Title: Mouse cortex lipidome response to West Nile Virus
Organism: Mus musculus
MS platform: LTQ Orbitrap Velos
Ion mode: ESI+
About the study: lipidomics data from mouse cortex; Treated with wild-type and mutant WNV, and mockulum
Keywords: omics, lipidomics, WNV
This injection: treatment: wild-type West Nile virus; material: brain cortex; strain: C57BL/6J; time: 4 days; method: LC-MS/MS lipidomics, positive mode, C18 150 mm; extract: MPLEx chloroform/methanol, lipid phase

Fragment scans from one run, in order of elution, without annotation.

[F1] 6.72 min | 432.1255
415.2698 <49>
414.2302 <10>
388.2425 <3>
296.2578 <5>
279.2317 <6>
261.2206 <3>
249.1141 <4>
247.0988 <7>
233.2260 <4>
233.0832 <4>
221.1105 <6>
208.9527 <4>
137.0456 <100>
98.9841 <25>

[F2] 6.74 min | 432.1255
415.2662 <100>
414.2536 <50>
388.2797 <10>
387.2533 <9>
369.2961 <6>
329.2636 <4>
322.9725 <8>
321.8692 <21>
320.9362 <21>
319.8829 <9>
318.9506 <6>
296.2053 <53>
279.3489 <6>
265.2043 <5>
249.1453 <7>
247.0077 <14>
238.1122 <16>
208.9444 <5>

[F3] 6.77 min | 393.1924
376.1821 <17>
375.1714 <100>
358.1925 <4>
357.1471 <9>
309.1500 <6>
239.9980 <38>
222.1078 <4>
171.1554 <4>

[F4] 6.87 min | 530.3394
530.3416 <100>
521.7452 <2>
513.3046 <5>
512.2985 <8>
498.3253 <1>
495.3512 <2>
485.3055 <2>
467.2504 <3>
293.2097 <1>
292.2259 <2>
222.1024 <3>
221.0178 <36>

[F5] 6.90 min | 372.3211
356.1179 <29>
355.1860 <29>
354.2514 <27>
340.2755 <4>
337.2929 <4>
336.2453 <9>
334.2939 <25>
328.0293 <5>
327.0744 <100>
309.2544 <38>
296.2397 <8>
291.1396 <9>
269.0216 <5>
260.1837 <25>
259.2286 <20>
242.1994 <6>
147.0522 <9>
129.0372 <11>

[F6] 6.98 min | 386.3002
369.1341 <27>
368.2911 <55>
355.3330 <8>
354.2715 <7>
351.2521 <10>
350.1509 <31>
341.2514 <84>
339.3242 <19>
327.2743 <16>
323.1930 <85>
297.1398 <6>
294.2993 <41>
293.3293 <11>
276.1655 <100>
275.1753 <18>
248.9861 <10>
242.1588 <8>
182.9922 <14>

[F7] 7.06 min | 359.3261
342.2246 <90>
341.2294 <29>
324.2359 <7>
314.2856 <13>
313.3619 <4>
312.2769 <13>
311.1666 <30>
296.2491 <31>
294.2096 <26>
293.1952 <18>
278.2414 <8>
277.1949 <6>
211.0806 <23>
210.0982 <100>
193.1000 <11>
185.0431 <24>
168.1928 <3>

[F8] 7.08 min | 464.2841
455.8090 <15>
447.2080 <57>
446.1857 <100>
432.3827 <19>
428.3412 <13>
419.1876 <39>
406.2258 <10>
404.2345 <9>
401.2061 <14>
390.2669 <8>
383.2772 <8>
336.3215 <8>
334.2553 <37>
171.0576 <10>
156.9203 <13>
123.1566 <7>
112.9739 <11>
99.0944 <17>

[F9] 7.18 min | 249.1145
232.0603 <37>
231.1902 <100>
221.1288 <15>
220.1037 <83>
213.1151 <8>
208.0612 <8>
207.0604 <11>
206.0560 <34>
203.1351 <11>
190.9428 <10>
189.1475 <25>
179.2076 <8>
175.1396 <7>
170.0897 <10>
151.9771 <22>
149.0051 <11>
137.0992 <11>
130.1745 <9>

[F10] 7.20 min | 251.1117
234.1743 <6>
233.1001 <100>
222.1256 <9>
219.0902 <5>
215.2354 <27>
209.1460 <8>
208.0543 <7>
207.0728 <6>
205.1342 <13>
195.1452 <10>
193.0908 <6>
191.1769 <12>
177.0786 <5>
175.0036 <79>
137.0741 <5>
135.0844 <5>
123.0074 <29>
117.1208 <10>

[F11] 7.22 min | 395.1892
378.1769 <13>
377.1671 <100>
376.2140 <14>
360.2793 <4>
359.2346 <13>
337.1741 <4>
261.1544 <3>
241.9944 <49>
241.0882 <8>
240.0711 <5>
224.0424 <5>
171.1159 <6>

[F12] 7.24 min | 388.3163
371.2439 <35>
370.2490 <14>
356.2592 <3>
352.1818 <9>
343.1622 <100>
330.2821 <4>
328.1731 <4>
325.3299 <13>
296.2369 <78>
278.1857 <55>
272.0460 <3>
248.9554 <3>
247.0843 <14>
221.0725 <4>
184.1173 <6>
163.0468 <11>

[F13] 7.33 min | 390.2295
373.1946 <100>
372.2335 <5>
345.1117 <3>
307.1233 <65>
251.2376 <4>
206.0092 <9>
187.0790 <7>
185.1221 <6>
168.0684 <3>

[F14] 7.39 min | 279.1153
262.1463 <8>
261.1745 <100>
260.2961 <15>
243.1256 <40>
220.0936 <6>
209.1213 <5>
208.0772 <5>
205.1297 <12>
195.1211 <9>
177.1737 <6>
170.2040 <6>
167.1563 <8>
165.1424 <12>
151.0844 <5>
149.1446 <5>
148.0957 <11>
135.1082 <5>
116.0533 <5>

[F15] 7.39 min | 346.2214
264.1742 <76>
200.1430 <100>
118.0649 <33>
113.0596 <16>

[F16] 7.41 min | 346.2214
329.1902 <30>
328.3569 <38>
318.1301 <13>
311.1621 <4>
301.1432 <100>
287.9456 <8>
287.2293 <4>
284.1302 <5>
274.2191 <4>
264.1989 <13>
254.2669 <6>
227.2304 <4>
226.1931 <5>
200.1209 <41>
118.0556 <4>
113.0901 <93>
93.0354 <4>

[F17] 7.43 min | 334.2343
317.2534 <54>
316.2691 <52>
306.2949 <10>
298.1089 <10>
292.2363 <13>
289.2942 <28>
288.0882 <8>
270.0900 <16>
251.1898 <8>
234.2278 <49>
224.2556 <8>
222.1045 <10>
207.1226 <9>
206.0336 <9>
194.1520 <100>
177.1264 <18>
176.0598 <9>
174.1441 <7>

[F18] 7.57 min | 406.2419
389.2211 <37>
388.1687 <74>
387.2680 <7>
374.2505 <4>
370.0473 <8>
361.1807 <87>
348.2022 <7>
343.2093 <100>
323.1117 <28>
322.0226 <9>
276.1054 <48>
265.1109 <6>
249.1556 <4>
219.0053 <5>
201.0618 <4>
199.1223 <5>
187.0750 <6>
99.0812 <4>

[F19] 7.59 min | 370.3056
334.2349 <100>
332.2240 <5>
328.0819 <28>
316.2250 <6>
279.1725 <5>
269.1107 <5>
237.0598 <4>
220.1013 <4>
194.1219 <4>
113.0964 <4>
94.9775 <4>
90.8964 <4>

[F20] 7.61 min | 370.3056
353.1927 <12>
352.1308 <20>
338.1714 <6>
335.2681 <5>
334.1827 <100>
328.1164 <9>
327.1896 <3>
325.2688 <55>
312.2075 <8>
307.1642 <28>
294.1656 <9>
234.0542 <3>
227.1275 <4>

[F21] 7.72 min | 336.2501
336.2454 <100>
319.3198 <8>
318.2532 <18>
308.3359 <1>
303.8813 <2>
292.0625 <1>
291.2009 <4>
280.2261 <1>
249.9222 <2>
248.9956 <12>
242.1569 <1>
237.1367 <1>
224.0917 <1>
218.0324 <1>
207.0053 <1>
206.2514 <2>
192.1742 <1>
172.0419 <1>

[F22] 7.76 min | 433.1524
416.3444 <4>
415.1628 <14>
377.0548 <100>
335.1689 <7>
322.8613 <31>
320.9263 <77>
318.9234 <6>
279.0437 <32>
261.1063 <3>
244.9282 <12>
222.9966 <10>
215.0166 <9>
210.9353 <5>
208.9106 <4>

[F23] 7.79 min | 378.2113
361.1848 <15>
360.3021 <9>
343.2633 <6>
295.1387 <27>
251.1117 <67>
250.1182 <16>
249.1150 <100>
224.1021 <44>
223.0992 <46>
208.0689 <16>
207.0763 <27>
206.0728 <28>
181.0577 <7>
170.0952 <13>
168.0387 <16>
166.0416 <24>
140.0249 <12>
128.9529 <21>

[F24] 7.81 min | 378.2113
361.2705 <26>
360.2302 <100>
346.2331 <7>
342.1275 <5>
333.1521 <23>
332.4119 <9>
321.0000 <6>
318.3766 <9>
315.1595 <8>
295.1319 <8>
264.1604 <9>
251.0714 <48>
250.0632 <24>
249.0884 <69>
236.1376 <7>
225.1516 <7>
224.0794 <27>
223.0269 <8>

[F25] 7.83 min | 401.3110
384.2455 <18>
383.2360 <100>
369.3443 <6>
365.2750 <26>
356.4372 <15>
355.3227 <5>
345.1771 <5>
343.2406 <4>
341.1232 <7>
338.2103 <13>
325.0396 <3>
275.2694 <3>
257.2103 <4>
256.2261 <5>
255.2003 <5>
201.1699 <5>
199.1276 <5>
193.0464 <3>

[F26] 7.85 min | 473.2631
456.3437 <16>
455.3580 <100>
454.3077 <8>
437.2755 <8>
428.4677 <10>
427.4222 <6>
426.7587 <8>
417.3522 <16>
415.3803 <17>
410.2422 <10>
409.4062 <9>
391.3403 <6>
390.3378 <9>
388.7937 <8>
359.3223 <8>
319.2493 <6>
233.1046 <7>
223.0798 <6>

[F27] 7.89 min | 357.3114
340.2026 <7>
339.2033 <26>
312.2649 <100>
311.3680 <6>
294.2102 <39>
292.1738 <4>
283.3236 <3>
277.2436 <4>
276.2455 <6>
274.0991 <5>
245.1452 <13>
224.1215 <4>
212.1826 <11>
196.1365 <6>
172.0622 <45>
115.0953 <3>

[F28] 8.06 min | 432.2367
432.2400 <100>
414.2353 <2>
387.1918 <26>
331.1296 <25>
320.9197 <4>
261.1149 <12>
247.0992 <10>
220.0881 <9>
218.1272 <4>
217.1251 <5>
216.1222 <5>
210.9496 <20>
209.9548 <3>
208.9525 <16>
185.1634 <3>
123.1168 <3>
98.9841 <72>

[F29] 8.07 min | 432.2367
415.2396 <44>
414.2122 <39>
387.1625 <76>
377.1113 <63>
372.1915 <9>
322.8986 <38>
321.8824 <28>
320.8955 <100>
319.9869 <14>
318.9411 <9>
279.1509 <27>
262.1140 <7>
261.0793 <53>
247.1143 <25>
245.0414 <8>
222.9731 <11>
217.1493 <8>
216.0949 <8>

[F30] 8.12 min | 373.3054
356.1190 <86>
355.1079 <100>
328.3305 <50>
327.2328 <13>
314.1700 <9>
310.2539 <39>
303.0783 <17>
292.2568 <17>
290.1336 <71>
275.1230 <32>
274.1985 <12>
234.0891 <10>
232.9987 <18>
210.0860 <40>
206.0461 <18>
202.0573 <10>
187.0056 <19>
115.9994 <13>

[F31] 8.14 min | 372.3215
356.0953 <78>
355.1923 <39>
354.1490 <29>
337.2372 <7>
336.2871 <13>
334.2320 <33>
327.0302 <100>
314.0891 <9>
309.1665 <37>
290.0724 <15>
289.1384 <10>
287.0150 <13>
260.1895 <32>
259.1496 <22>
242.0411 <10>
241.0123 <8>
146.8912 <12>
129.0174 <13>

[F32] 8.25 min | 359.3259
342.2122 <19>
341.2074 <20>
314.2025 <100>
311.2505 <4>
296.2529 <16>
294.2791 <3>
278.2422 <5>
210.1192 <7>

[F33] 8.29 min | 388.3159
332.1331 <100>
331.1295 <24>
296.2578 <3>
279.2308 <9>
278.2469 <10>
276.0710 <4>
261.2203 <9>
243.2088 <3>
220.0881 <5>
175.0150 <4>
163.0755 <4>

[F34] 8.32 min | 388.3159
371.2120 <7>
370.1198 <6>
352.2556 <3>
343.1618 <100>
332.0503 <87>
331.0449 <27>
325.1012 <5>
296.1994 <69>
294.2240 <5>
278.2251 <55>

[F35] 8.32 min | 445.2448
438.4795 <7>
427.2143 <29>
413.2256 <33>
408.8398 <7>
360.2459 <7>
359.0242 <13>
341.0171 <19>
280.8636 <7>
233.8933 <7>
233.0849 <21>
228.0423 <7>
221.1102 <100>
206.0723 <10>
196.8882 <6>
193.1220 <51>
133.0760 <8>
128.9521 <13>
103.9271 <7>

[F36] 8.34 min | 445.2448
429.1708 <46>
428.3228 <13>
427.2966 <100>
413.1964 <86>
400.1948 <12>
399.1801 <7>
387.2329 <10>
385.2323 <7>
364.3019 <5>
363.0342 <8>
360.2195 <5>
356.1119 <5>
343.0148 <8>
307.1220 <8>
305.2203 <12>
233.1035 <7>
222.8036 <10>
221.1197 <30>

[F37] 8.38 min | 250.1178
232.2298 <30>
208.1535 <13>
204.1771 <5>
203.1167 <4>
194.1430 <5>
192.1324 <13>
190.1194 <3>
182.0135 <3>
170.0644 <100>
164.9749 <5>
108.1186 <8>

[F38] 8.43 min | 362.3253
345.1042 <36>
344.2499 <25>
331.9669 <6>
330.1473 <13>
318.0884 <5>
317.2999 <100>
316.2364 <11>
303.9738 <4>
301.9367 <6>
299.2219 <16>
288.2563 <3>
285.2172 <5>
263.1481 <7>
249.0605 <11>
234.2545 <5>
232.0746 <6>
227.2238 <3>
113.1040 <4>

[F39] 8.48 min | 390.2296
373.1493 <39>
372.1750 <21>
359.2546 <27>
354.1538 <7>
345.2297 <7>
344.1705 <4>
335.2413 <7>
334.1675 <6>
332.1469 <4>
307.1419 <17>
304.9806 <4>
293.0109 <36>
263.0909 <4>
249.1609 <15>
237.1869 <100>
220.0580 <64>
206.1408 <9>
184.1868 <19>

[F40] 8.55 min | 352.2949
335.3016 <25>
334.2408 <100>
320.2486 <6>
316.2794 <6>
307.1494 <19>
296.1929 <12>
284.2027 <9>
267.0175 <13>
263.2819 <6>
238.1329 <36>
236.0374 <9>
234.0960 <8>
232.9470 <9>
224.0659 <16>
209.0231 <8>
208.1164 <8>
193.0770 <6>
129.0004 <11>

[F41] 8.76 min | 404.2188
387.2191 <48>
370.1924 <8>
321.1722 <100>
265.2273 <8>
221.1102 <5>
206.0728 <21>
199.1801 <5>
182.1536 <5>
170.0962 <6>
140.0259 <5>

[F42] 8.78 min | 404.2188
387.2226 <100>
386.3183 <7>
321.2220 <51>
206.1094 <5>
201.2022 <4>
199.2321 <7>
140.0408 <4>

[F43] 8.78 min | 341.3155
324.0906 <4>
323.1076 <20>
287.1302 <7>
259.0478 <4>
258.0441 <100>
206.0727 <28>
179.0617 <6>
170.0961 <3>
128.9533 <12>

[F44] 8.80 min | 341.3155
324.9312 <3>
324.1010 <33>
323.1604 <46>
294.3304 <3>
288.2509 <8>
281.2098 <6>
267.2051 <5>
257.9200 <100>
241.0269 <4>
206.0683 <12>
170.1103 <5>
135.8419 <4>
84.1125 <5>

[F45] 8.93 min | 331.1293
313.1887 <4>
301.0683 <4>
275.0075 <100>
230.9779 <44>
227.0218 <6>
181.0410 <7>
174.9956 <71>
101.0765 <4>
83.0596 <8>

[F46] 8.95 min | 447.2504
431.0510 <3>
430.3102 <26>
429.2338 <13>
391.0797 <100>
289.0709 <6>
141.0963 <3>

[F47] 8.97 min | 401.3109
384.1011 <30>
383.3119 <100>
369.3439 <8>
365.3425 <38>
355.3022 <19>
341.1843 <9>
340.3162 <10>
339.3275 <10>
338.3628 <8>
301.0595 <25>
300.2052 <15>
267.7101 <9>
257.1381 <17>
236.0898 <22>
232.9783 <14>
217.2211 <8>
215.1238 <16>
177.1378 <8>

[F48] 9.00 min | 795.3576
786.0159 <5>
777.2811 <6>
768.2120 <5>
751.1920 <7>
710.2177 <6>
708.5844 <4>
697.5728 <9>
683.1235 <4>
668.5156 <4>
652.9305 <4>
610.4956 <4>
510.2910 <3>
437.7115 <3>
409.1937 <100>

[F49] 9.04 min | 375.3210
359.1030 <10>
358.2030 <90>
357.2659 <81>
339.2316 <8>
330.1398 <100>
327.3365 <11>
317.0550 <9>
315.2264 <46>
312.1119 <7>
292.1667 <53>
290.7650 <7>
277.1552 <22>
275.1528 <11>
258.9742 <7>
233.2435 <14>
198.1013 <7>
172.1621 <76>
170.1722 <36>

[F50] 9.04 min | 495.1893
495.1902 <73>
439.1273 <100>
410.1787 <6>
383.0643 <7>
369.1819 <98>
329.1138 <5>
313.1196 <57>
283.1088 <18>
257.0578 <5>
227.0463 <7>
209.0571 <7>
195.0413 <12>
181.0257 <32>
179.0463 <13>
128.9534 <3>
127.0152 <12>

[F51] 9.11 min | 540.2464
495.1900 <75>
439.1268 <100>
383.0642 <8>
369.1816 <99>
313.1194 <68>
283.1087 <22>
257.0578 <4>
227.2008 <4>
227.0464 <8>
209.0574 <9>
201.1019 <3>
195.0410 <18>
181.0256 <40>
179.0467 <15>
147.1158 <3>
128.9539 <6>
127.0153 <12>

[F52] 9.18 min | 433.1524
415.3167 <5>
397.3549 <5>
388.1983 <100>
387.2240 <16>
379.3111 <3>
377.0511 <46>
335.1711 <7>
322.9535 <14>
320.9642 <36>
318.9056 <3>
279.0415 <16>
245.0393 <5>
222.9932 <5>
215.0797 <5>

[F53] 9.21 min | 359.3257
342.0681 <10>
341.1933 <10>
314.1670 <100>
296.1562 <52>
278.2247 <7>
276.2321 <3>
172.0793 <4>

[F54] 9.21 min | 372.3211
358.7191 <21>
355.1924 <83>
336.2514 <55>
291.0722 <20>
290.1312 <38>
289.1468 <29>
282.9866 <21>
253.7373 <20>
206.0724 <76>
195.0354 <22>
179.0606 <23>
140.0255 <25>
136.8936 <22>
129.0542 <27>
128.9533 <79>
125.0144 <41>
111.0438 <100>
101.0590 <27>

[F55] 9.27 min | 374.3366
357.1800 <100>
355.6890 <19>
291.1333 <53>
290.1291 <27>
255.2304 <67>
234.1796 <17>
221.1103 <26>
219.0756 <19>
207.0758 <49>
206.0727 <58>
189.2287 <19>
161.0852 <21>
135.0633 <21>
128.9534 <55>
126.8296 <19>
91.0535 <22>

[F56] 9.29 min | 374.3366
357.3300 <44>
356.2979 <100>
329.1808 <15>
328.2732 <10>
318.1151 <10>
314.3582 <12>
304.1606 <9>
292.0988 <18>
291.0826 <19>
290.1980 <9>
288.9864 <13>
259.0884 <11>
255.2546 <28>
232.1819 <16>
214.1090 <9>
207.1134 <21>
170.1231 <9>
166.1109 <10>

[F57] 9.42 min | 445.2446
429.1555 <100>
428.1723 <20>
427.2993 <34>
413.2668 <4>
410.2506 <11>
400.2969 <8>
387.1978 <19>
372.0542 <6>
360.2509 <87>
358.2790 <5>
357.0430 <4>
343.1038 <8>
340.9063 <7>
334.3468 <5>
323.1584 <7>
305.1790 <5>
239.1832 <6>
128.9434 <13>

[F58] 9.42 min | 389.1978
389.1981 <30>
333.1353 <100>
332.1334 <29>
331.1295 <3>
277.0723 <4>
233.0832 <3>
175.0152 <3>

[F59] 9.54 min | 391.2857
373.2048 <3>
360.1926 <3>
265.1097 <5>
247.0994 <7>
238.1990 <15>
237.1954 <10>
223.0990 <100>
221.0917 <23>
220.0881 <20>
206.0725 <35>
170.0960 <4>
149.0231 <6>
140.0257 <5>
137.0956 <3>
127.1113 <12>
109.1009 <11>

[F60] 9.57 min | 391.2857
374.1607 <15>
373.1757 <25>
360.3232 <3>
359.2178 <9>
346.1894 <5>
279.0956 <84>
265.1992 <9>
260.9906 <26>
250.0970 <9>
249.0921 <9>
247.1195 <8>
238.2410 <4>
237.1827 <3>
223.0281 <100>
206.1576 <6>
166.9414 <14>
148.9657 <80>
113.1493 <22>

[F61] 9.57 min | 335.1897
335.1882 <100>
318.1616 <57>
317.1777 <39>
290.1666 <3>
282.1847 <3>
252.1146 <72>
234.1039 <12>
233.0836 <6>
220.0883 <5>
208.0883 <12>
206.0728 <19>
205.1696 <2>
196.1691 <42>
191.0620 <4>
184.1118 <4>
179.0618 <8>
170.0962 <3>
140.0258 <4>

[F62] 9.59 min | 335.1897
318.1504 <100>
317.1336 <86>
252.1328 <16>
234.0674 <8>
233.0695 <4>
208.0501 <12>
206.1415 <5>
196.1136 <25>

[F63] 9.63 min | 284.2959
267.1758 <74>
266.2666 <100>
255.0804 <9>
252.2041 <39>
249.1956 <16>
248.0876 <7>
239.1751 <24>
229.0485 <5>
225.8590 <7>
224.0445 <5>
223.1898 <9>
212.1025 <4>
211.1168 <16>
196.0281 <5>
181.0719 <4>
167.0978 <5>
153.1799 <12>
88.1223 <8>

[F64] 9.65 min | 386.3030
377.7354 <4>
369.2473 <11>
368.3320 <22>
341.2158 <100>
323.2353 <32>
295.2289 <6>
276.2774 <5>
241.1243 <4>
185.0952 <4>

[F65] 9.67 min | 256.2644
239.1240 <100>
238.2092 <85>
228.1806 <5>
227.1245 <8>
225.0587 <5>
224.1990 <3>
220.1836 <7>
214.2181 <4>
200.2025 <5>
198.1611 <5>
196.2178 <19>
193.1478 <10>
187.0850 <4>
175.9803 <6>
159.1699 <3>
144.0309 <4>
124.0638 <4>
123.1535 <4>

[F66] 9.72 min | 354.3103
337.0319 <58>
175.0640 <91>
103.0601 <100>

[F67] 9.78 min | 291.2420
274.2039 <100>
273.1696 <94>
255.1708 <16>
245.1312 <21>
235.2140 <5>
233.1592 <7>
231.0616 <5>
221.1927 <10>
219.1655 <5>
217.1324 <13>
208.1280 <17>
206.0493 <13>
179.0316 <8>
170.1491 <6>
165.1225 <8>
159.1351 <6>
151.1417 <14>
137.1355 <5>

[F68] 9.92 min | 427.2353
410.3340 <4>
409.2973 <7>
382.3677 <3>
287.1648 <26>
269.1452 <100>
128.9850 <14>
111.0777 <5>

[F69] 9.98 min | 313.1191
296.2496 <13>
295.1885 <22>
283.2370 <4>
278.1485 <3>
256.9750 <100>
241.1223 <7>
239.0826 <7>
231.0506 <4>
227.0308 <12>
205.0233 <19>
183.0417 <7>
174.9212 <30>
82.9892 <35>

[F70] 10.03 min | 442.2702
433.8491 <12>
425.2303 <93>
424.2260 <95>
397.3249 <100>
396.2477 <11>
382.0316 <12>
379.3427 <71>
360.2616 <15>
357.1985 <24>
354.2846 <10>
337.2009 <25>
323.2698 <13>
308.2377 <9>
302.2697 <18>
288.1851 <12>
269.2505 <21>
251.2207 <14>
128.9742 <13>

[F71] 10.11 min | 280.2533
263.2039 <100>
262.2104 <15>
245.1972 <40>
244.2211 <4>
243.2541 <5>
224.2043 <4>

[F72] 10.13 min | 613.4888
596.2571 <28>
595.4106 <100>
580.1798 <7>
577.4694 <58>
569.2010 <8>
568.3231 <5>
555.1818 <7>
539.1191 <5>
527.2095 <62>
428.3448 <5>
374.0183 <8>
373.2014 <6>
358.0999 <60>
357.0255 <48>
356.0276 <91>
355.1616 <16>
352.1821 <5>
318.1772 <11>

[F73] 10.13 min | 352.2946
335.3102 <21>
295.2763 <20>
282.1591 <18>
265.1132 <18>
236.1227 <12>
224.0540 <11>
210.1094 <39>
198.0420 <12>
192.9980 <10>
184.0260 <15>
166.0836 <63>
165.1145 <11>
152.0677 <100>
128.9528 <14>
124.0732 <16>
123.1161 <14>
123.0659 <20>
94.0262 <22>

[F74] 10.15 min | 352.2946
350.3358 <14>
335.3605 <100>
334.1564 <64>
323.1985 <10>
317.3200 <20>
316.2756 <16>
311.3680 <7>
307.3011 <30>
294.2406 <55>
282.0372 <8>
279.2537 <12>
265.0952 <12>
251.0644 <17>
210.0530 <44>
208.0630 <11>
166.1106 <11>
131.0996 <13>
124.0513 <14>
